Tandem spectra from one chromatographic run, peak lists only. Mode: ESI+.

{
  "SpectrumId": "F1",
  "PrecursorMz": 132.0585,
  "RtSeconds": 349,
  "peak_list": {"40.0303": 4,"41.0405": 75,"42.0432": 8,"43.0312": 12,"44.0504": 44,"56.0501": 38,"58.0659": 28,"68.0496": 100,"69.0713": 8,"84.0479": 57,"85.0507": 8,"86.0608": 68,"87.0545": 8,"90.0631": 8}
}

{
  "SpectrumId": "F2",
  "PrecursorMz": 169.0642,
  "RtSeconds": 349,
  "peak_list": {"56.0512": 16,"84.0467": 100}
}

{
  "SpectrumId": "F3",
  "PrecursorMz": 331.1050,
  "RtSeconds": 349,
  "peak_list": {"97.9926": 3,"124.0087": 54,"139.0235": 8,"141.0374": 8,"142.0205": 3,"167.0200": 3,"185.0314": 100,"203.0348": 4,"295.0896": 3,"313.0930": 7,"314.0735": 3}
}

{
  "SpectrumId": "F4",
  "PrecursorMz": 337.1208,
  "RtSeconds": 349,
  "peak_list": {"173.0359": 6,"191.0478": 100}
}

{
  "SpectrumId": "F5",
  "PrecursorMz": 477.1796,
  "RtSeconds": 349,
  "peak_list": {"124.0071": 3,"185.0333": 13,"191.0439": 15,"313.0955": 26,"314.0785": 21,"331.1025": 100}
}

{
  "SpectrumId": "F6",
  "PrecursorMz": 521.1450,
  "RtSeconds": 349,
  "peak_list": {"185.0314": 3,"191.0459": 13,"207.0090": 5,"313.0980": 2,"314.0735": 4,"331.1076": 20,"335.0781": 2,"340.0330": 2,"353.0823": 100,"357.0652": 8,"358.0404": 2,"375.0685": 55,"503.1447": 3,"521.1517": 83}
}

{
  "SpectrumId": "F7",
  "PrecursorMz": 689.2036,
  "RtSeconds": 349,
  "peak_list": {"191.0439": 2,"353.0849": 6,"359.1022": 2,"375.0767": 8,"505.1737": 3,"507.0992": 2,"521.1421": 100,"525.1086": 6,"527.1588": 5,"543.1342": 83,"689.2092": 90}
}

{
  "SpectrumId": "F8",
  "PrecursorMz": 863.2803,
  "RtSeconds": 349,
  "peak_list": {"359.1022": 4,"521.1517": 3,"527.1652": 77,"543.1210": 3,"549.1444": 3,"689.2055": 7,"695.2325": 32,"717.2108": 19,"863.2767": 100}
}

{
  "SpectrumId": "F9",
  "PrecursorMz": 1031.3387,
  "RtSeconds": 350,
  "peak_list": {"359.1076": 2,"442.1550": 1,"527.1652": 8,"549.1378": 1,"695.2213": 18,"717.1920": 3,"860.6360": 1,"863.2767": 18,"864.2639": 1,"885.2626": 12,"1028.1544": 1,"1031.3383": 100}
}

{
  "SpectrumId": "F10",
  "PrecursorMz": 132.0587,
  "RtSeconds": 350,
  "peak_list": {"41.0396": 20,"42.0341": 4,"43.0331": 12,"44.0523": 100,"50.0680": 4,"56.0522": 16,"57.0563": 8,"58.0671": 20,"62.9338": 4,"68.0519": 67,"84.0480": 26,"85.0495": 8,"86.0634": 51,"90.0592": 8}
}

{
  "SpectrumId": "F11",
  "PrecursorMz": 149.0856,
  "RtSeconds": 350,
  "peak_list": {"41.0396": 13,"42.0423": 2,"56.0501": 30,"57.0552": 2,"65.0393": 3,"84.0467": 100,"85.0495": 21,"86.0517": 66,"87.0349": 2,"93.0348": 2}
}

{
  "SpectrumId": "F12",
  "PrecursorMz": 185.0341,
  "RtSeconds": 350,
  "peak_list": {"56.0522": 11,"56.9693": 11,"67.9824": 28,"71.9506": 11,"78.0593": 11,"84.0467": 100,"85.0534": 11,"86.0517": 17,"87.0965": 11,"93.9984": 11,"96.0161": 11,"97.9955": 22,"102.9737": 22,"124.0088": 73}
}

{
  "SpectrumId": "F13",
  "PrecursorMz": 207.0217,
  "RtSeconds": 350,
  "peak_list": {"48.0326": 100,"67.9766": 86,"69.9748": 86,"72.9939": 86,"74.0978": 86,"76.0865": 86,"82.0845": 86,"84.0016": 86,"90.1272": 100,"127.1015": 86,"130.1361": 86,"132.8775": 86,"143.9936": 100,"180.0380": 100}
}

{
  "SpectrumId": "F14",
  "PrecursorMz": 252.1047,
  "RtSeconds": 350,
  "peak_list": {"66.8849": 25,"83.0960": 25,"99.0570": 25,"101.0631": 100,"126.0785": 25,"142.0574": 25,"148.0712": 25,"153.0651": 25,"155.0449": 25,"156.9071": 25,"174.0747": 25,"175.0384": 25,"208.1187": 25,"235.1503": 25}
}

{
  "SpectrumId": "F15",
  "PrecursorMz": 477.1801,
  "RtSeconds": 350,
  "peak_list": {"124.0135": 2,"185.0277": 17,"313.0982": 18,"314.0763": 16,"331.1028": 100}
}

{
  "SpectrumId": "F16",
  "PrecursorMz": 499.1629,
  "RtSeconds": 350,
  "peak_list": {"314.0862": 2,"331.1053": 15,"335.0758": 4,"353.0878": 100}
}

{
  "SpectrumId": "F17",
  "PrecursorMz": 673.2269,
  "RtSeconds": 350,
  "peak_list": {"49.9021": 2,"146.8969": 2,"169.0751": 2,"170.0414": 2,"191.0382": 2,"337.1137": 4,"353.0878": 33,"359.0919": 4,"461.3762": 4,"491.1470": 4,"505.1614": 70,"509.1365": 24,"527.1527": 100,"673.2246": 89}
}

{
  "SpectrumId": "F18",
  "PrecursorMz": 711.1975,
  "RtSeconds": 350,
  "peak_list": {"191.0538": 7,"207.0193": 12,"359.0972": 31,"375.0797": 42,"381.0942": 5,"397.0719": 5,"491.1532": 5,"505.1614": 9,"509.1334": 7,"527.1624": 100,"543.1313": 100,"565.1133": 18,"673.2283": 12,"711.1908": 58}
}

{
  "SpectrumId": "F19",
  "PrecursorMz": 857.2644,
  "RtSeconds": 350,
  "peak_list": {"375.0797": 2,"521.1585": 5,"525.1058": 2,"527.1656": 10,"543.1313": 11,"565.1199": 3,"673.2356": 3,"689.2097": 52,"690.2173": 2,"693.1705": 3,"695.2256": 2,"711.1908": 74,"711.8318": 2,"857.2675": 100}
}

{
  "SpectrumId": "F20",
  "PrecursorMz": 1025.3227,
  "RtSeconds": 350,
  "peak_list": {"461.7476": 1,"521.1425": 1,"543.1313": 1,"636.8920": 1,"673.2465": 1,"681.8358": 1,"689.2060": 16,"695.2256": 1,"711.1796": 4,"733.1707": 1,"857.2757": 11,"863.2815": 1,"879.2480": 30,"1025.3271": 100}
}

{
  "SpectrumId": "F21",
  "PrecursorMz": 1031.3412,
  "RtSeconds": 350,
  "peak_list": {"527.1527": 4,"549.1448": 1,"689.1912": 1,"695.2219": 11,"717.2038": 1,"733.1668": 1,"857.2551": 1,"863.2733": 10,"864.2852": 1,"879.2480": 3,"885.2716": 9,"958.7059": 1,"1025.3317": 7,"1031.3391": 100}
}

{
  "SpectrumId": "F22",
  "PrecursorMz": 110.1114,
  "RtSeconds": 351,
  "peak_list": {"41.0369": 7,"42.0432": 8,"44.0588": 3,"45.0654": 24,"46.0386": 24,"49.0598": 100,"72.0567": 9,"73.0623": 22,"74.0676": 16,"93.0850": 13}
}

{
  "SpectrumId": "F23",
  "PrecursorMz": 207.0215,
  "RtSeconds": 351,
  "peak_list": {"46.0386": 18,"49.0608": 100,"72.0567": 35,"73.0647": 35,"74.0628": 35,"93.0877": 70,"100.9699": 18,"119.0160": 18,"131.1304": 18,"136.0339": 15,"138.1566": 15,"138.8496": 15,"140.8373": 15,"160.8217": 18}
}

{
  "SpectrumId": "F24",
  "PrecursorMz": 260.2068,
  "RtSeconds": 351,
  "peak_list": {"56.0501": 4,"57.0722": 4,"70.0700": 4,"84.0828": 100,"86.0986": 4,"98.9787": 47,"101.1097": 4,"124.0150": 9,"128.9796": 4,"129.1025": 4,"130.0608": 4,"138.0741": 4,"153.1677": 4,"243.0756": 9}
}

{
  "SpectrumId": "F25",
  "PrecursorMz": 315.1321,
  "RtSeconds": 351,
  "peak_list": {"70.0665": 2,"124.0448": 2,"141.0575": 2,"151.0531": 100,"152.0358": 72,"169.0641": 60,"177.0672": 2,"181.0596": 2,"226.0783": 5,"227.0577": 5,"252.1019": 3,"280.0882": 5,"297.1187": 7,"298.1031": 5}
}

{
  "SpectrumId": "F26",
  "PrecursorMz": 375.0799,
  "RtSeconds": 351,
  "peak_list": {"86.0999": 3,"151.0496": 8,"152.0392": 5,"169.0696": 5,"191.0441": 14,"207.0213": 100,"227.1170": 3,"253.1763": 3,"256.1929": 3,"262.1750": 3,"288.2137": 3,"340.0255": 3}
}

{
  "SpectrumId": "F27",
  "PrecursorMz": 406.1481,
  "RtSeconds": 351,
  "peak_list": {"60.0445": 1,"67.9708": 1,"71.0605": 1,"80.0989": 1,"95.9734": 1,"143.0827": 1,"203.0589": 2,"207.0273": 3,"226.0783": 2,"244.0889": 5,"305.0979": 5,"328.1277": 2,"388.1417": 12,"406.1462": 100}
}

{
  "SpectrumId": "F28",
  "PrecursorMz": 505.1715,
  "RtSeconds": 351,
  "peak_list": {"169.0660": 4,"191.0479": 100,"261.1383": 4,"337.1112": 40,"341.0836": 4,"342.0732": 5,"359.0999": 71,"406.1462": 10,"505.1646": 22}
}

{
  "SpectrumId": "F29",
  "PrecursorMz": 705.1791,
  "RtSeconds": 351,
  "peak_list": {"151.0738": 7,"191.0479": 21,"226.9645": 14,"337.1163": 14,"359.1078": 34,"375.0797": 14,"505.1804": 14,"521.1489": 49,"527.1624": 14,"537.1118": 75,"538.8948": 14,"541.0862": 28,"559.1124": 68,"705.1807": 100}
}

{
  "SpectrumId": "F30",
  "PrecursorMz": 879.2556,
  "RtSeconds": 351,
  "peak_list": {"85.0275": 5,"191.0441": 5,"207.0172": 5,"359.1158": 5,"375.0933": 9,"397.0551": 5,"527.1559": 28,"537.1346": 7,"543.1378": 76,"695.2144": 32,"705.1920": 7,"711.2020": 27,"733.1668": 29,"879.2605": 100}
}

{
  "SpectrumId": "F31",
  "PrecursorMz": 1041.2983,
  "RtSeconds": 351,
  "peak_list": {"178.0297": 4,"543.1542": 13,"689.2097": 13,"695.2181": 13,"705.1770": 13,"711.2095": 8,"727.1592": 8,"733.1783": 13,"857.2675": 17,"873.2284": 8,"879.2605": 53,"895.2220": 52,"938.5828": 8,"1041.3013": 100}
}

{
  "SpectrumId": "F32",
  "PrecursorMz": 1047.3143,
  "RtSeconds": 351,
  "peak_list": {"465.8243": 3,"527.1527": 3,"543.1575": 3,"668.5725": 3,"695.2367": 5,"705.1844": 3,"711.1983": 12,"717.2226": 3,"863.2691": 8,"879.2480": 12,"895.2136": 4,"901.2451": 14,"1041.3058": 12,"1047.3142": 100}
}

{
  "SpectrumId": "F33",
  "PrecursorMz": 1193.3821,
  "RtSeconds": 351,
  "peak_list": {"154.8647": 3,"167.1164": 3,"168.9308": 3,"178.9629": 3,"377.0638": 3,"711.2020": 6,"857.2963": 11,"879.2563": 6,"901.2367": 6,"1025.3136": 8,"1047.3234": 29,"1047.5553": 6,"1120.3127": 6,"1193.3854": 100}
}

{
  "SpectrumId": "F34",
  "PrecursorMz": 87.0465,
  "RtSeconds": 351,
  "peak_list": {"41.0432": 19,"41.9221": 8,"42.0441": 19,"43.0202": 70,"44.0168": 10,"45.0352": 100,"48.9820": 8,"52.9371": 8,"60.0129": 8,"61.9244": 8,"63.9029": 8,"65.9468": 8,"66.9952": 8,"87.0492": 19}
}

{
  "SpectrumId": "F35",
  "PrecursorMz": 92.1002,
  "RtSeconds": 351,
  "peak_list": {"40.0294": 16,"41.0369": 33,"42.0432": 100,"44.0588": 21,"45.0654": 95,"46.0700": 54,"47.0703": 3,"48.0521": 6,"52.0076": 3,"56.0259": 3,"60.0760": 3,"72.0543": 9,"73.0587": 69,"74.0651": 13}
}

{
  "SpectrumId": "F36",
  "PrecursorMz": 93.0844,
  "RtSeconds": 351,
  "peak_list": {"41.0378": 5,"42.0432": 4,"43.0183": 4,"44.9984": 9,"46.0385": 14,"49.0588": 100,"74.0663": 4,"93.0876": 4}
}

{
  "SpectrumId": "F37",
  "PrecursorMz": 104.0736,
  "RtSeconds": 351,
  "peak_list": {"41.0405": 32,"43.0193": 39,"44.0494": 2,"45.0352": 100,"58.0660": 7,"60.0826": 8,"68.0507": 2,"69.0351": 24,"87.0466": 9}
}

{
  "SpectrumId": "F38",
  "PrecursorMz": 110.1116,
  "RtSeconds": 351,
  "peak_list": {"41.0360": 4,"42.0423": 7,"44.0588": 3,"45.0644": 16,"46.0376": 15,"49.0598": 100,"72.0543": 4,"73.0611": 16,"74.0663": 9,"93.0836": 10}
}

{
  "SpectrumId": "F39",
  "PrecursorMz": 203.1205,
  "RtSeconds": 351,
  "peak_list": {"56.0501": 60,"57.0329": 6,"60.0597": 6,"70.0641": 27,"71.0534": 9,"72.0806": 6,"74.0276": 6,"84.0454": 100,"85.0287": 9,"88.0776": 6,"98.0636": 15,"100.0779": 9,"116.0753": 9,"144.0677": 9}
}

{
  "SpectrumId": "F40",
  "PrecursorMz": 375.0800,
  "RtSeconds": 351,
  "peak_list": {"70.0664": 4,"72.0853": 4,"86.1025": 2,"100.9514": 2,"110.1052": 2,"119.9746": 2,"129.1088": 2,"130.0992": 4,"145.9377": 2,"147.1115": 2,"168.9727": 7,"191.0459": 16,"207.0232": 100,"262.1543": 7}
}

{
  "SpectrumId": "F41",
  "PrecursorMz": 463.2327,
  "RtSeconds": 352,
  "peak_list": {"72.0829": 50,"133.0638": 75,"185.0601": 50,"191.0556": 50,"202.0887": 50,"207.0292": 75,"220.1042": 75,"226.1267": 50,"271.1153": 75,"307.1386": 100,"313.1652": 100,"317.0995": 100,"331.1051": 100,"463.2343": 75}
}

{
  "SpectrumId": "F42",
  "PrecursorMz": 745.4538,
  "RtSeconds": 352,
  "peak_list": {"745.4516": 100}
}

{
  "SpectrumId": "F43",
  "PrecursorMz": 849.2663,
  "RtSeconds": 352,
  "peak_list": {"513.1428": 2,"527.1686": 2,"745.4554": 100,"849.2619": 3}
}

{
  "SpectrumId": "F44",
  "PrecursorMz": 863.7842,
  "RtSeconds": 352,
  "peak_list": {"359.1049": 26,"381.0830": 9,"513.1460": 9,"527.1653": 100,"528.1790": 38,"549.1445": 9,"681.2043": 9,"695.2289": 38,"696.2371": 39,"703.2000": 12,"717.2147": 28,"718.2199": 19,"746.4457": 9,"849.2947": 19}
}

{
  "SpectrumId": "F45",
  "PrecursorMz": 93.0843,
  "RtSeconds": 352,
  "peak_list": {"40.0081": 3,"41.0369": 3,"42.0423": 6,"43.0478": 3,"45.0644": 13,"46.0395": 25,"47.0732": 3,"48.0531": 3,"49.0598": 100,"50.0660": 3,"52.0279": 3,"54.9758": 3,"71.1019": 3,"75.0736": 3}
}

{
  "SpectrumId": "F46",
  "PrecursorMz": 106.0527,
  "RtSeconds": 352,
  "peak_list": {"42.0350": 100,"43.0193": 11,"60.0466": 95}
}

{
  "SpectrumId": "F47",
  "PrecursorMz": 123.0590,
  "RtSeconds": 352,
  "peak_list": {"41.0270": 12,"42.0341": 100,"53.0414": 3,"60.0455": 39,"78.0357": 9,"80.0498": 20,"82.0526": 5,"123.0621": 3}
}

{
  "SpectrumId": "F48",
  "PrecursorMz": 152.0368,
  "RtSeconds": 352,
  "peak_list": {"42.0413": 33,"65.0177": 33,"79.0558": 67,"80.0473": 33,"93.0551": 33,"95.0655": 33,"106.0669": 67,"107.0767": 100,"108.0503": 33,"110.1199": 33,"123.0574": 33,"124.0760": 33,"134.0626": 67,"135.0342": 33}
}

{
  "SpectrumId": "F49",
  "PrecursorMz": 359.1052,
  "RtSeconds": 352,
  "peak_list": {"173.0378": 5,"191.0478": 100}
}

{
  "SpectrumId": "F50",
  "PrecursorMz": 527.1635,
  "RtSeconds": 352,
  "peak_list": {"191.0478": 83,"359.1023": 100,"381.0858": 14,"527.1653": 18}
}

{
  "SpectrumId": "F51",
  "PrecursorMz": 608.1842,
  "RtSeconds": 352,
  "peak_list": {"191.0459": 71,"280.1093": 8,"353.0902": 8,"359.1076": 100,"360.1177": 8,"375.0686": 8,"381.0858": 20,"503.1195": 8,"521.1390": 33,"522.1533": 8,"525.1119": 12,"527.1686": 69,"528.1855": 8,"543.1244": 33}
}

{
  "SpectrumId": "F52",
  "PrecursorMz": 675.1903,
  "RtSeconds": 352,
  "peak_list": {"147.0843": 8,"191.0420": 15,"345.0818": 15,"359.1129": 23,"505.1517": 15,"507.1183": 98,"511.1042": 15,"521.1582": 30,"527.1524": 23,"528.3535": 15,"529.1064": 78,"543.1211": 30,"638.1691": 15,"675.1875": 100}
}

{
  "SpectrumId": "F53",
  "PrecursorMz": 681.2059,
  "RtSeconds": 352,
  "peak_list": {"177.0390": 3,"191.0420": 5,"345.0818": 14,"359.1076": 15,"367.0689": 3,"381.0940": 3,"507.1277": 4,"513.1460": 100,"527.1653": 20,"528.1564": 4,"535.1232": 16,"673.2206": 4,"675.2057": 5,"681.2080": 42}
}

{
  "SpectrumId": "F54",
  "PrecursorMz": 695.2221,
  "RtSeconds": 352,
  "peak_list": {"191.0478": 7,"359.1076": 22,"381.0885": 5,"513.1492": 2,"527.1621": 100,"549.1577": 11,"695.2252": 17}
}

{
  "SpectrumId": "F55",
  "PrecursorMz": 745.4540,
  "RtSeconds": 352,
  "peak_list": {"745.4516": 100}
}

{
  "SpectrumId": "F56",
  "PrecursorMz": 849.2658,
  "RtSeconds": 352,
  "peak_list": {"745.4516": 100}
}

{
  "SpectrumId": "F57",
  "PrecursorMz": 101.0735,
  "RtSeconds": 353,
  "peak_list": {"40.9316": 5,"41.0396": 16,"42.0359": 5,"43.0451": 5,"43.9599": 5,"47.9849": 5,"49.9358": 5,"52.0076": 5,"53.0036": 5,"54.0100": 5,"54.9706": 5,"56.0522": 100,"59.0597": 5,"84.0480": 27}
}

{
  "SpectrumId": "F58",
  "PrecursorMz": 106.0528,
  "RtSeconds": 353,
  "peak_list": {"42.0350": 100,"43.0183": 7,"60.0466": 91}
}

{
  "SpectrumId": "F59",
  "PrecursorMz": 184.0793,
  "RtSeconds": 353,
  "peak_list": {"56.0512": 17,"71.0735": 3,"84.0480": 100,"86.0973": 7,"98.9871": 3,"125.0029": 7}
}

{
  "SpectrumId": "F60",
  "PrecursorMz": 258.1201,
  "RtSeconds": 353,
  "peak_list": {"60.0826": 7,"71.0759": 2,"86.0973": 27,"98.9843": 3,"104.1105": 100,"125.0029": 25,"166.0678": 5,"184.0788": 20}
}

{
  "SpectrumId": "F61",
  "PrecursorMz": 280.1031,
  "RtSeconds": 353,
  "peak_list": {"57.0732": 6,"71.0759": 6,"86.0999": 19,"104.1076": 100,"125.0045": 6,"146.9872": 10,"149.0269": 35,"150.0322": 27,"184.0864": 6,"201.0512": 6,"202.0567": 13,"221.0289": 43,"262.1976": 6,"280.0999": 13}
}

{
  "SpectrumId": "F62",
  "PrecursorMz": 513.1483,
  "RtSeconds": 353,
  "peak_list": {"96.9077": 2,"104.1119": 4,"177.0316": 29,"191.0459": 100,"331.0796": 4,"337.1110": 4,"345.0896": 82,"353.0823": 4,"359.0996": 30,"360.1230": 4,"367.0771": 22,"375.0768": 4,"381.0968": 8,"513.1461": 18}
}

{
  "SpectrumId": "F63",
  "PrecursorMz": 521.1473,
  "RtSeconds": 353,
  "peak_list": {"177.0316": 8,"191.0459": 33,"192.0534": 5,"193.0070": 5,"207.0171": 13,"252.1040": 5,"270.1605": 5,"274.0900": 5,"345.0870": 10,"353.0876": 100,"359.1076": 10,"375.0713": 52,"461.0771": 8,"521.1550": 93}
}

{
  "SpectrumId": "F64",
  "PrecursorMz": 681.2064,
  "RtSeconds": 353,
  "peak_list": {"191.0459": 8,"334.0474": 4,"345.0922": 22,"353.0876": 8,"359.1103": 19,"367.0797": 8,"375.0686": 8,"381.0913": 6,"408.2531": 4,"513.1429": 100,"521.1486": 8,"527.1589": 29,"535.1265": 20,"681.2007": 27}
}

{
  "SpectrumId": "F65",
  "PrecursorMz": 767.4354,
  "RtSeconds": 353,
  "peak_list": {"723.3929": 1,"767.4406": 100}
}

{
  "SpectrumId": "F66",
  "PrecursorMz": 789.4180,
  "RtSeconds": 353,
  "peak_list": {"745.3864": 6,"753.4503": 1,"759.4066": 1,"767.4367": 54,"771.4285": 3,"789.4135": 100}
}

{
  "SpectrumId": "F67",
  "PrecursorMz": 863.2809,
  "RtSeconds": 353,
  "peak_list": {"191.0440": 3,"359.1023": 5,"365.8771": 3,"527.1621": 81,"549.1609": 3,"676.2067": 3,"695.2141": 37,"717.2109": 34,"727.3937": 3,"745.3941": 3,"746.4611": 8,"771.4208": 3,"789.4254": 47,"863.2811": 100}
}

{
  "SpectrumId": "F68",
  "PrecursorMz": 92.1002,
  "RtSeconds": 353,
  "peak_list": {"40.0276": 14,"41.0360": 42,"42.0432": 92,"44.0606": 42,"44.9353": 14,"45.0673": 85,"46.0710": 100,"47.0684": 14,"49.0637": 14,"60.0608": 14,"60.9835": 14,"72.0579": 42,"73.0623": 56,"74.0724": 28}
}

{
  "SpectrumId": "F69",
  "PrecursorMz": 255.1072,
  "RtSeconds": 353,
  "peak_list": {"55.0175": 2,"57.0350": 7,"59.0511": 2,"69.0339": 4,"73.0298": 2,"78.0369": 5,"80.0548": 3,"85.0313": 3,"106.0322": 6,"123.0606": 100}
}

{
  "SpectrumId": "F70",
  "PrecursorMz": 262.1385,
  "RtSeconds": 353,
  "peak_list": {"57.0329": 5,"58.0660": 5,"59.0727": 8,"60.0826": 14,"85.0313": 100,"86.0973": 3,"88.0249": 3,"91.9508": 3,"97.0323": 3,"98.9801": 8,"101.0291": 5,"123.0574": 32,"144.1082": 8,"184.9760": 5}
}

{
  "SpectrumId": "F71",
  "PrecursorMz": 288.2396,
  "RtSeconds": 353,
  "peak_list": {"60.0815": 12,"61.0121": 3,"70.0688": 6,"72.0818": 100,"84.0840": 16,"85.0287": 3,"86.0999": 9,"96.0491": 3,"130.0880": 12,"189.1721": 12,"229.1674": 6,"244.2447": 6,"253.2098": 6,"288.2374": 39}
}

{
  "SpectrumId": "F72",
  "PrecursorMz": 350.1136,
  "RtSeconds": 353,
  "peak_list": {"72.0841": 17,"76.0240": 69,"85.0287": 17,"110.1111": 17,"118.0398": 17,"124.9793": 17,"130.0527": 100,"141.0341": 17,"142.0339": 17,"172.0742": 34,"179.0512": 34,"203.0548": 52,"288.2207": 34,"340.2093": 34}
}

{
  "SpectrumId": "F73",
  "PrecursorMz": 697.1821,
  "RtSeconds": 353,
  "peak_list": {"95.8647": 12,"188.1317": 12,"191.0440": 24,"207.0252": 12,"345.0948": 24,"361.0651": 59,"375.0740": 36,"513.1461": 75,"527.1686": 78,"528.1790": 24,"529.1258": 100,"543.1375": 59,"551.0827": 36,"682.3456": 24}
}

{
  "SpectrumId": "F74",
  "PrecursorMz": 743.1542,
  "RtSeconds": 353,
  "peak_list": {"118.1269": 67,"191.0440": 67,"359.1103": 67,"361.0704": 67,"376.8289": 67,"513.1524": 67,"527.1589": 100,"528.1629": 100,"529.1129": 100,"543.1343": 67,"559.1121": 67,"602.8222": 100,"611.8270": 67,"677.3657": 67}
}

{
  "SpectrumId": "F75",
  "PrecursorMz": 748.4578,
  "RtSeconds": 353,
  "peak_list": {"169.0586": 1,"611.8200": 1,"643.1420": 1,"731.4360": 1,"743.3657": 1,"743.8869": 1,"746.1808": 1,"748.4630": 100}
}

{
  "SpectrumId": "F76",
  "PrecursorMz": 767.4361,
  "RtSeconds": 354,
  "peak_list": {"748.4591": 2,"749.4244": 1,"767.4328": 100}
}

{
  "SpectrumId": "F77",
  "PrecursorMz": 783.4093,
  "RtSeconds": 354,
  "peak_list": {"767.4367": 100,"783.4073": 31}
}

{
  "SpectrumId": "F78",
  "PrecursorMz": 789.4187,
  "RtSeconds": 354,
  "peak_list": {"86.1012": 1,"527.1621": 1,"577.3290": 2,"696.2224": 1,"720.1421": 1,"727.3862": 2,"745.3941": 6,"745.8277": 1,"753.4541": 1,"759.4221": 1,"771.3973": 4,"783.4073": 5,"787.0185": 1,"789.4135": 100}
}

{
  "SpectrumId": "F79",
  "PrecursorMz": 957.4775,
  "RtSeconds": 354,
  "peak_list": {"737.3735": 8,"745.4056": 3,"753.4348": 3,"767.3705": 9,"771.4091": 3,"781.3907": 14,"789.4135": 100,"811.4003": 34,"957.4787": 52}
}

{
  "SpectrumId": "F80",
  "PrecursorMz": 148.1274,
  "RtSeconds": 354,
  "peak_list": {"41.0404": 4,"42.0431": 6,"56.0511": 7,"57.0551": 13,"74.0082": 7,"84.0466": 34,"85.0507": 100,"89.0509": 3}
}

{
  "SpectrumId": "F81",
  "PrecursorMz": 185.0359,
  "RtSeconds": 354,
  "peak_list": {"56.0480": 21,"56.9660": 37,"67.9834": 14,"74.0070": 14,"84.0453": 61,"85.0519": 100,"87.1029": 14,"89.0536": 14,"96.0160": 21,"96.9990": 14,"98.9870": 21,"102.9707": 28,"124.0101": 21,"125.0059": 21}
}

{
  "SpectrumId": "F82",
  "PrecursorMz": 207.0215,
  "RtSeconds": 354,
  "peak_list": {"49.9616": 100,"106.0437": 100,"109.8752": 100,"113.9741": 100,"123.9976": 100,"125.0216": 100,"125.9836": 100,"143.0220": 86,"144.0474": 86,"147.0211": 86,"148.1188": 86,"148.9667": 86,"188.9130": 100,"191.1448": 100}
}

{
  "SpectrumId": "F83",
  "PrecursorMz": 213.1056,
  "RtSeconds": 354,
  "peak_list": {"41.0503": 2,"56.0522": 2,"58.8891": 2,"70.0664": 17,"82.0563": 5,"83.0651": 14,"93.0455": 5,"95.0627": 15,"110.0741": 100,"116.0767": 5,"122.0771": 34,"156.0823": 14,"167.0979": 5,"170.8227": 5}
}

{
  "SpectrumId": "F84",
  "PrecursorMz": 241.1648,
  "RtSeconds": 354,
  "peak_list": {"58.0659": 14,"70.0664": 2,"84.0827": 8,"98.0997": 2,"98.9772": 1,"128.1110": 4,"144.1064": 2,"168.1077": 2,"196.1040": 7,"213.1686": 1,"241.1639": 100}
}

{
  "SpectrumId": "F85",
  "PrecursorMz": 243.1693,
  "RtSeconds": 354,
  "peak_list": {"58.0670": 8,"84.0827": 7,"98.9772": 2,"100.1129": 2,"124.0054": 2,"128.1078": 3,"168.1095": 2,"196.1040": 8,"241.1639": 100,"243.1694": 13}
}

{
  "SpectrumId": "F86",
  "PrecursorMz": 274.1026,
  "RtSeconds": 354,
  "peak_list": {"60.0455": 33,"69.0373": 33,"70.0640": 67,"71.0545": 33,"120.0468": 67,"121.0312": 100,"123.0480": 67,"125.0248": 67,"141.0573": 67,"169.0584": 67,"170.0081": 67,"181.0499": 67,"196.1217": 67,"197.0458": 67}
}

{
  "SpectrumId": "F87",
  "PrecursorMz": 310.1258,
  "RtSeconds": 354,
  "peak_list": {"60.0455": 15,"70.0664": 15,"103.0420": 19,"112.0439": 15,"121.0328": 100,"124.0415": 19,"130.0526": 19,"151.0408": 23,"167.0380": 27,"172.0666": 22,"179.0397": 21,"197.0478": 21,"213.1275": 19,"232.0890": 19}
}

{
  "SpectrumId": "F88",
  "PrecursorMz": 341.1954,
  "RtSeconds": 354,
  "peak_list": {"70.0699": 68,"81.9787": 7,"84.0505": 7,"90.0404": 14,"116.0722": 50,"121.0297": 14,"127.0886": 21,"155.0884": 100,"187.1151": 28,"198.1284": 21,"209.1008": 21,"226.1286": 21,"244.1324": 14,"247.1434": 14}
}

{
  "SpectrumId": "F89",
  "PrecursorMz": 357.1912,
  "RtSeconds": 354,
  "peak_list": {"60.0466": 11,"70.0652": 100,"84.0801": 11,"116.0722": 47,"127.0918": 17,"145.0629": 17,"147.1182": 11,"155.0884": 39,"185.1039": 17,"203.1127": 28,"211.0073": 11,"214.1279": 17,"242.1252": 28,"244.1742": 17}
}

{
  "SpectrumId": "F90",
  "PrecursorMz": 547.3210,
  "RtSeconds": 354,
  "peak_list": {"44.0270": 1,"70.0664": 1,"127.0902": 2,"155.0866": 3,"171.1130": 1,"191.0418": 2,"237.1433": 1,"260.9109": 1,"294.1606": 2,"311.1834": 3,"400.2477": 3,"512.2863": 2,"530.2864": 3,"547.3275": 100}
}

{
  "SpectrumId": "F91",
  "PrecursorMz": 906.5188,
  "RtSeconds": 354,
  "peak_list": {"40.0649": 1,"157.8042": 1,"225.0943": 1,"258.9894": 1,"268.1773": 1,"312.8317": 1,"363.3141": 1,"400.2449": 2,"401.1620": 1,"491.1275": 1,"547.3144": 21,"738.2890": 2,"833.7125": 2,"906.5210": 100}
}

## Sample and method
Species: Homo sapiens
Mass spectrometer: ABI Sciex 6600 TripleTOF
Preparation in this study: Cells extracted with acetonitrile:methanol:water 2:2:1 with labeled internal standards, homogenized, sonicated, dried, reconstituted in 50% acetonitrile; HILIC (BEH Amide) UPLC with TripleTOF 6600 IDA, positive mode.
Study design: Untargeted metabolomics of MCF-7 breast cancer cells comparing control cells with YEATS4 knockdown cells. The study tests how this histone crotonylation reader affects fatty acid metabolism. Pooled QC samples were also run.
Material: breast cancer cells
Genotype: YEATS4 knockdown
Strain: MCF-7
Sample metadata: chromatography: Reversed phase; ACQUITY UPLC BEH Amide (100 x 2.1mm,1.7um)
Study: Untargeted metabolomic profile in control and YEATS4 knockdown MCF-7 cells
